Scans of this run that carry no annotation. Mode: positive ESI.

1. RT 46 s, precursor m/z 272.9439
90.9771, 100 | 156.9984, 10 | 204.9283, 5 | 204.9567, 13 | 221.9304, 9 | 222.9386, 4 | 229.9618, 5 | 232.0365, 21 | 249.9253, 13 | 250.0470, 7 | 253.0167, 7

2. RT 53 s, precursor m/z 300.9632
75.0304, 4 | 80.9485, 12 | 82.9455, 8 | 83.9164, 4 | 110.0715, 25 | 113.0348, 4 | 135.0166, 15 | 136.0203, 7 | 136.0755, 6 | 137.0347, 16 | 155.0817, 5 | 158.1884, 4 | 164.0927, 8 | 166.0607, 5 | 167.9707, 7 | 169.0612, 18 | 185.0424, 7 | 185.9817, 4 | 200.9952, 11 | 217.9994, 5 | 228.1133, 9 | 236.8770, 4 | 236.9727, 28 | 245.9943, 11 | 254.9826, 5 | 256.2911, 4 | 260.0091, 6 | 264.0020, 9 | 273.1361, 5 | 283.1055, 5 | 285.0436, 4 | 300.9628, 100

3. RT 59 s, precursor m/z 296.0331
125.0712, 7 | 153.0405, 7 | 153.0659, 5 | 197.0010, 5 | 202.9754, 6 | 211.0164, 52 | 227.0110, 35 | 229.0268, 100 | 245.0219, 24 | 255.0060, 43 | 273.0165, 96

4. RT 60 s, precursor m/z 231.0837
123.0553, 10 | 128.9509, 5 | 144.0807, 98 | 149.0712, 4 | 167.0813, 32 | 168.0895, 7 | 184.9643, 18 | 202.9747, 47 | 212.9592, 7 | 231.0840, 100

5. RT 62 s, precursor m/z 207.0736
80.9484, 100 | 108.0559, 11 | 122.0605, 7 | 189.1019, 5 | 207.0734, 16

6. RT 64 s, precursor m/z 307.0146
84.0449, 79 | 90.9771, 4 | 171.0140, 35 | 173.8502, 3 | 177.0634, 19 | 180.0855, 5 | 181.0093, 4 | 181.0240, 8 | 192.9969, 4 | 196.9853, 6 | 197.0924, 4 | 198.0959, 8 | 198.9801, 11 | 214.9948, 14 | 216.9904, 30 | 224.9799, 10 | 239.0015, 6 | 241.9862, 5 | 242.9900, 4 | 253.8816, 7 | 255.8807, 15 | 262.0951, 4 | 265.9600, 10 | 282.0166, 14 | 283.9695, 3 | 284.0329, 6 | 304.7334, 6 | 304.7633, 7 | 304.7939, 5 | 307.0126, 100

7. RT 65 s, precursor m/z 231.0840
86.0970, 4 | 123.0553, 11 | 144.0808, 100 | 167.0813, 41 | 231.0840, 82

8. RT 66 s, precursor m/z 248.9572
95.0674, 27 | 120.0812, 49 | 121.0651, 37 | 122.0718, 36 | 152.0704, 45 | 183.1035, 86 | 185.0378, 31 | 203.1184, 27 | 213.0667, 37 | 219.1256, 46 | 225.2136, 23 | 248.9571, 100

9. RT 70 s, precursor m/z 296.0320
125.0712, 8 | 197.0010, 5 | 211.0163, 48 | 227.0112, 32 | 229.0269, 100 | 245.0219, 20 | 255.0059, 45 | 273.0164, 90

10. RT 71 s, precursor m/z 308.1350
111.0443, 2 | 164.0930, 17 | 203.0788, 11 | 267.0771, 35 | 290.1234, 3 | 308.1350, 100

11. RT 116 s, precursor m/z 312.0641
150.0776, 14 | 170.9856, 7 | 186.9803, 6 | 188.9959, 5 | 204.9902, 9 | 227.0476, 32 | 243.0428, 28 | 245.0581, 76 | 261.0528, 15 | 271.0372, 30 | 289.0478, 100 | 304.7554, 7

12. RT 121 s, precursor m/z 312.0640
170.9849, 6 | 186.9801, 10 | 188.9952, 6 | 204.9900, 11 | 227.0474, 32 | 243.0421, 25 | 245.0582, 71 | 261.0526, 16 | 271.0371, 26 | 289.0479, 100

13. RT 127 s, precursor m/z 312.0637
186.9798, 9 | 188.9966, 6 | 204.9911, 8 | 227.0474, 33 | 241.0282, 5 | 243.0427, 28 | 245.0581, 66 | 261.0529, 17 | 271.0370, 30 | 289.0478, 100 | 304.7515, 6 | 304.7831, 6

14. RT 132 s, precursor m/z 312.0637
173.0008, 5 | 200.9952, 6 | 227.0475, 30 | 241.0269, 10 | 243.0425, 26 | 245.0581, 68 | 261.0526, 16 | 271.0368, 27 | 289.0478, 100

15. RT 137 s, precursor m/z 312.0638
200.9952, 7 | 227.0474, 31 | 241.0271, 12 | 243.0424, 25 | 245.0580, 72 | 261.0529, 18 | 271.0370, 24 | 289.0478, 100

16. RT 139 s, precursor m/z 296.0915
84.9602, 100 | 90.9774, 9 | 102.9704, 11 | 147.0560, 6 | 161.1928, 6 | 164.0930, 24 | 227.0717, 10 | 245.0804, 35 | 263.0906, 21 | 273.0169, 8 | 273.0754, 71 | 291.0855, 45

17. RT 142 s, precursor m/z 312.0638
173.0013, 5 | 186.0215, 4 | 200.9971, 4 | 227.0475, 33 | 241.0275, 13 | 243.0424, 26 | 245.0582, 82 | 261.0536, 16 | 271.0370, 24 | 289.0480, 100 | 304.7286, 5 | 304.7641, 8 | 304.7944, 6

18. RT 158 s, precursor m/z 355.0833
90.9772, 26 | 158.9641, 7 | 197.1286, 18 | 210.0089, 10 | 226.0032, 8 | 228.0191, 4 | 253.9983, 100 | 272.0094, 14 | 296.0471, 7 | 314.0554, 17 | 332.0668, 9

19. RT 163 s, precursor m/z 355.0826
90.9771, 7 | 169.9897, 4 | 210.0084, 11 | 226.0035, 8 | 228.0186, 4 | 253.9981, 100 | 272.0090, 18 | 296.0448, 12 | 314.0553, 14 | 332.0667, 10

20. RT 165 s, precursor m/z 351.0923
90.9771, 100 | 199.0451, 18 | 283.1049, 84 | 305.0866, 75

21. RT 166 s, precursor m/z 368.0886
84.9602, 5 | 98.9847, 5 | 181.1340, 5 | 197.0010, 6 | 209.1280, 7 | 224.9951, 12 | 243.0058, 9 | 245.0216, 7 | 261.0163, 5 | 281.0572, 35 | 283.0732, 37 | 297.0521, 9 | 299.0660, 56 | 301.0843, 58 | 309.0528, 11 | 317.0787, 11 | 327.0630, 100 | 345.0737, 82 | 368.0851, 6

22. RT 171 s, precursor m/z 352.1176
84.9602, 44 | 283.0961, 16 | 288.0948, 5 | 301.1068, 57 | 311.0912, 24 | 319.1175, 13 | 329.1017, 100 | 347.1121, 29

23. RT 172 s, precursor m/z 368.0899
185.0006, 5 | 211.0164, 6 | 240.9905, 6 | 257.0220, 6 | 281.0576, 10 | 283.0735, 47 | 297.0528, 15 | 299.0344, 4 | 299.0683, 59 | 301.0843, 61 | 317.0794, 9 | 327.0634, 100 | 345.0739, 88 | 368.0880, 5

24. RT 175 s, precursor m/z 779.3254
259.1152, 5 | 281.0584, 5 | 283.0737, 12 | 299.0680, 22 | 301.0840, 18 | 327.0634, 39 | 344.0695, 6 | 345.0738, 41 | 489.1806, 6 | 507.1894, 100 | 524.1927, 7 | 525.1994, 53 | 553.1948, 8

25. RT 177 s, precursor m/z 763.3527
84.9602, 9 | 283.0964, 12 | 301.1070, 32 | 311.0914, 29 | 319.1171, 7 | 329.1016, 100 | 347.1122, 18 | 537.2236, 13

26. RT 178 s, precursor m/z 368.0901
240.9901, 4 | 281.0575, 10 | 283.0735, 34 | 297.0525, 11 | 299.0684, 70 | 301.0842, 42 | 317.0797, 8 | 327.0632, 100 | 345.0737, 67 | 368.0904, 4

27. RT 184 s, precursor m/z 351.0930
84.9602, 6 | 90.9771, 57 | 283.1050, 100 | 287.0911, 14 | 305.0860, 45

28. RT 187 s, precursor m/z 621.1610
202.0315, 8 | 315.0416, 31 | 317.0579, 6 | 333.0526, 94 | 334.0551, 5 | 361.0469, 39 | 557.1502, 5 | 575.1571, 100 | 593.1685, 5

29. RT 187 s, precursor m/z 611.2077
90.9771, 32 | 283.1051, 100 | 305.0870, 66 | 351.0186, 5 | 351.0919, 5

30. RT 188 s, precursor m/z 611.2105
90.9771, 34 | 283.1049, 100 | 305.0869, 68 | 351.0188, 8 | 351.0922, 6

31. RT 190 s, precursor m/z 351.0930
90.9771, 55 | 283.1049, 100 | 305.0870, 46

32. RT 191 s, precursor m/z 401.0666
159.0282, 7 | 240.9903, 6 | 273.0314, 10 | 286.0383, 15 | 288.0190, 4 | 289.0257, 6 | 291.0423, 100 | 304.0497, 6 | 314.0341, 53 | 316.0145, 16 | 318.0285, 15 | 319.0372, 38 | 332.0460, 23 | 336.0399, 4 | 360.0402, 39 | 378.0507, 49

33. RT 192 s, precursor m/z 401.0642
159.0276, 12 | 273.0319, 7 | 286.0399, 7 | 291.0423, 100 | 314.0338, 20 | 316.0123, 8 | 318.0287, 6 | 319.0370, 33 | 332.0521, 13 | 360.0414, 18 | 378.0508, 23

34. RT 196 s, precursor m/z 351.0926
90.9771, 100 | 283.1049, 89 | 305.0868, 35

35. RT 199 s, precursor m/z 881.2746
315.0413, 8 | 317.0582, 5 | 333.0529, 100 | 361.0478, 54 | 575.1573, 17

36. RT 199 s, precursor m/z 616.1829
86.0605, 13 | 104.0624, 12 | 154.0734, 11 | 189.1143, 32 | 210.0082, 8 | 211.1444, 10 | 217.1096, 11 | 253.9981, 100 | 267.0783, 8 | 271.0292, 8 | 272.0089, 14 | 282.0649, 12 | 286.0402, 10 | 304.6968, 9 | 310.0617, 12 | 311.0687, 27 | 314.0343, 29 | 317.0342, 40 | 328.0702, 9 | 329.0784, 21 | 333.0525, 28 | 335.0446, 20 | 337.0504, 16 | 346.0237, 8 | 348.0396, 8 | 356.0663, 75 | 360.0381, 27 | 365.0428, 9 | 366.0498, 13 | 374.0771, 9 | 378.0491, 17 | 406.0461, 12 | 479.1192, 10 | 524.1721, 17 | 542.1797, 14 | 560.1901, 18

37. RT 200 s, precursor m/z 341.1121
80.9484, 11 | 154.0497, 11 | 178.0862, 100 | 226.0035, 11 | 279.1125, 5 | 341.1128, 67

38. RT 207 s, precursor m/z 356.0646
87.0445, 8 | 111.0991, 5 | 153.0655, 6 | 154.0735, 20 | 164.0928, 12 | 193.1061, 11 | 210.0088, 14 | 211.1439, 9 | 226.0030, 22 | 228.0179, 7 | 239.0480, 10 | 240.9905, 7 | 242.0337, 6 | 251.1238, 5 | 253.9981, 100 | 266.0347, 8 | 271.0380, 11 | 272.0077, 14 | 282.0651, 8 | 285.0547, 14 | 287.0705, 8 | 292.0754, 7 | 292.1057, 65 | 295.3205, 5 | 296.0453, 6 | 304.6862, 10 | 315.1064, 10 | 328.0699, 6 | 333.0775, 7 | 356.0648, 17

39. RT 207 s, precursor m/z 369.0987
90.9771, 17 | 158.9639, 5 | 210.0083, 13 | 226.0034, 10 | 228.0192, 5 | 253.9981, 100 | 272.0087, 12 | 328.0711, 10 | 346.0827, 5

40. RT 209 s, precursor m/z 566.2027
124.0758, 17 | 139.1358, 4 | 154.0734, 7 | 167.1304, 9 | 210.0080, 10 | 226.0037, 14 | 228.0183, 7 | 244.0147, 5 | 253.9981, 100 | 267.0059, 9 | 271.0379, 5 | 272.0086, 15 | 282.0657, 11 | 285.0177, 7 | 285.0554, 4 | 296.0447, 7 | 310.0602, 11 | 311.0694, 5 | 328.0711, 12 | 329.0790, 6 | 356.0661, 67 | 374.0779, 7 | 431.1378, 4 | 474.1927, 13 | 479.1972, 4 | 492.2032, 5 | 510.2125, 8 | 538.2086, 14

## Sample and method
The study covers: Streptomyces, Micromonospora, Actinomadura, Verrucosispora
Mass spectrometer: Q Exactive
Study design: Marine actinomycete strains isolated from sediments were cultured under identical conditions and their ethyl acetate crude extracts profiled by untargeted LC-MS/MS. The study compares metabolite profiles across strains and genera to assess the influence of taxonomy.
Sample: time: 7 days; extract: ethyl acetate; material: bacterial culture crude extract; method: Q Exactive, C18, positive mode; medium: medium A1; strain: PTE-025
Dataset: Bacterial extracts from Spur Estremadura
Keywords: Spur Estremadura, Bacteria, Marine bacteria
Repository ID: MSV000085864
